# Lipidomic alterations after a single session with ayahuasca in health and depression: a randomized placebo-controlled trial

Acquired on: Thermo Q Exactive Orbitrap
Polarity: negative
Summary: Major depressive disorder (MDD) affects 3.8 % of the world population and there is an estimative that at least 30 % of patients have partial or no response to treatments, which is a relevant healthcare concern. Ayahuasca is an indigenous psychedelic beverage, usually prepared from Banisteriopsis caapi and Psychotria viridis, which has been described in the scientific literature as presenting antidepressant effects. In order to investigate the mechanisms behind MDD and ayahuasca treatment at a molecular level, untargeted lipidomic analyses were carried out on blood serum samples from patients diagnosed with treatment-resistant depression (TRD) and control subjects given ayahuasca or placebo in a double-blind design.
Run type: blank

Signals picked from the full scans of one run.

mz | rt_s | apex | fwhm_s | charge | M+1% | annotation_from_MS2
520.8436 | 19 | 5.0e5 | 20 | 1 | 33 |
414.8707 | 20 | 6.4e5 | 16 | - | - |
412.8738 | 22 | 1.2e6 | 17 | - | - |
346.8785 | 23 | 2.5e6 | 20 | - | - |
236.9530 | 23 | 5.2e5 | 24 | - | - |
434.8610 | 24 | 6.6e5 | 31 | - | - |
295.9201 | 27 | 6.0e5 | 16 | - | - |
313.9308 | 29 | 8.8e6 | 19 | - | - |
235.9534 | 29 | 4.3e6 | 21 | - | - |
391.9081 | 29 | 3.2e6 | 16 | 1 | 27 |
314.9284 | 29 | 1.5e6 | 243 | - | - |
315.9272 | 29 | 1.0e6 | 20 | - | - |
550.7690 | 29 | 5.2e5 | 19 | 1 | 42 |
330.9556 | 29 | 5.0e5 | 23 | 1 | 17 |
628.7462 | 29 | 4.9e5 | 22 | - | - |
469.8852 | 31 | 8.4e5 | 14 | - | - |
373.8974 | 32 | 7.8e5 | 15 | - | - |
278.0005 | 32 | 6.4e5 | 25 | - | - |
355.9778 | 35 | 7.8e5 | 22 | - | - |
380.0325 | 36 | 8.0e5 | 18 | 1 | 24 |
468.2815 | 37 | 1.5e6 | 16 | - | - |
171.9810 | 44 | 8.8e5 | 4 | - | - |
196.9960 | 44 | 8.4e5 | 3 | - | - |
373.1866 | 44 | 5.0e5 | 5 | - | - |
279.9177 | 45 | 2.9e8 | 4 | 1 | 2 |
139.0070 | 45 | 8.8e6 | 4 | 1 | 3 | C3H7O4S-
582.8246 | 45 | 6.4e6 | 3 | 1 | 6 |
223.9846 | 45 | 4.8e6 | 5 | - | - |
146.9597 | 45 | 1.4e6 | 4 | - | - |
280.9163 | 45 | 1.9e6 | 4 | - | - |
200.9451 | 45 | 1.6e6 | 6 | - | - |
178.9631 | 45 | 1.0e6 | 6 | - | - |
282.9481 | 45 | 6.7e5 | 5 | - | - |
141.0112 | 47 | 5.7e5 | 9 | - | - |
137.0275 | 47 | 5.5e5 | 142 | - | - |
245.1392 | 49 | 8.4e5 | 4 | 1 | 21 |
141.0227 | 49 | 6.9e5 | 111 | - | - |
531.3285 | 50 | 7.9e5 | 5 | 1 | 30 |
144.0277 | 50 | 5.3e5 | 5 | - | - |
242.1762 | 52 | 5.5e5 | 5 | 1 | 11 |
336.9639 | 52 | 5.0e5 | 44 | - | - |
293.1759 | 53 | 3.3e6 | 5 | 1 | 20 |
305.0232 | 53 | 2.0e6 | 33 | 1 | 10 |
141.0169 | 54 | 9.2e7 | 164 | - | - |
146.9659 | 54 | 3.2e7 | 288 | 1 | 0 |
167.9316 | 54 | 5.8e6 | 41 | - | - |
143.0210 | 54 | 7.7e5 | 111 | - | - |
254.9610 | 55 | 2.2e6 | 144 | - | - |
119.9470 | 55 | 1.9e6 | 291 | - | - |
116.9725 | 55 | 5.7e5 | 88 | - | - |
141.0531 | 56 | 7.7e5 | 58 | - | - |
223.0199 | 58 | 4.3e6 | 58 | - | - |
142.0202 | 58 | 4.2e6 | 145 | - | - |
297.1528 | 59 | 5.2e5 | 7 | 1 | 16 |
387.0260 | 60 | 6.5e5 | 32 | - | - |
396.9305 | 61 | 6.5e5 | 42 | - | - |
435.2022 | 62 | 1.6e7 | 5 | 1 | 24 | C23H31O8-
411.1578 | 62 | 4.3e6 | 5 | 1 | 22 |
438.1767 | 62 | 2.9e6 | 4 | 1 | 24 |
421.1866 | 62 | 7.8e5 | 4 | 1 | 19 |
141.0217 | 64 | 5.0e5 | 40 | - | - |
154.9473 | 64 | 7.4e6 | 28 | - | - |
477.2128 | 64 | 7.3e6 | 5 | 1 | 27 |
311.1686 | 64 | 1.5e6 | 9 | 1 | 16 |
453.1684 | 64 | 1.3e6 | 5 | 1 | 21 |
374.8944 | 64 | 8.2e5 | 188 | - | - |
480.1872 | 64 | 7.1e5 | 5 | 1 | 26 |
793.3806 | 67 | 8.8e5 | 6 | 1 | 48 |
519.2231 | 69 | 8.7e5 | 4 | 1 | 24 |
345.2028 | 71 | 5.7e5 | 4 | - | - |
141.0113 | 72 | 4.8e5 | 33 | - | - |
219.1057 | 72 | 6.4e5 | 5 | - | - |
325.1841 | 73 | 1.3e6 | 10 | 1 | 22 |
719.3439 | 75 | 9.1e5 | 5 | 1 | 47 |
722.3187 | 75 | 5.8e5 | 5 | 1 | 49 |
339.1997 | 81 | 8.6e5 | 10 | 1 | 21 |
156.9907 | 82 | 6.2e6 | 24 | 1 | 5 |
473.2178 | 83 | 8.3e5 | 5 | 1 | 36 |
573.3392 | 90 | 1.4e6 | 6 | 1 | 33 |
448.1741 | 93 | 4.8e6 | 4 | 1 | 19 |
421.1551 | 93 | 2.8e6 | 4 | 1 | 21 |
445.1995 | 93 | 2.6e6 | 5 | 1 | 25 |
469.1397 | 93 | 5.4e5 | 4 | 1 | 24 |
167.9317 | 114 | 5.8e6 | 99 | - | - |
141.0116 | 115 | 4.9e5 | 13 | - | - |
121.9441 | 117 | 6.7e5 | 181 | - | - |
172.9578 | 121 | 1.6e7 | 160 | - | - |
154.9474 | 131 | 7.2e6 | 157 | - | - |
293.8911 | 171 | 4.8e5 | 161 | - | - |
370.8686 | 177 | 1.2e6 | 147 | - | - |
361.1872 | 189 | 5.9e6 | 6 | 1 | 18 |
301.1660 | 189 | 5.2e6 | 5 | 1 | 13 |
167.9317 | 194 | 5.9e6 | 32 | - | - |
209.9690 | 195 | 8.9e5 | 290 | - | - |
364.8890 | 197 | 8.1e5 | 187 | - | - |
169.9288 | 203 | 2.0e6 | 289 | - | - |
217.0138 | 203 | 4.8e5 | 17 | - | - |
270.9261 | 204 | 6.0e5 | 54 | - | - |
238.9894 | 205 | 6.2e5 | 29 | - | - |
394.9813 | 206 | 4.8e5 | 19 | - | - |
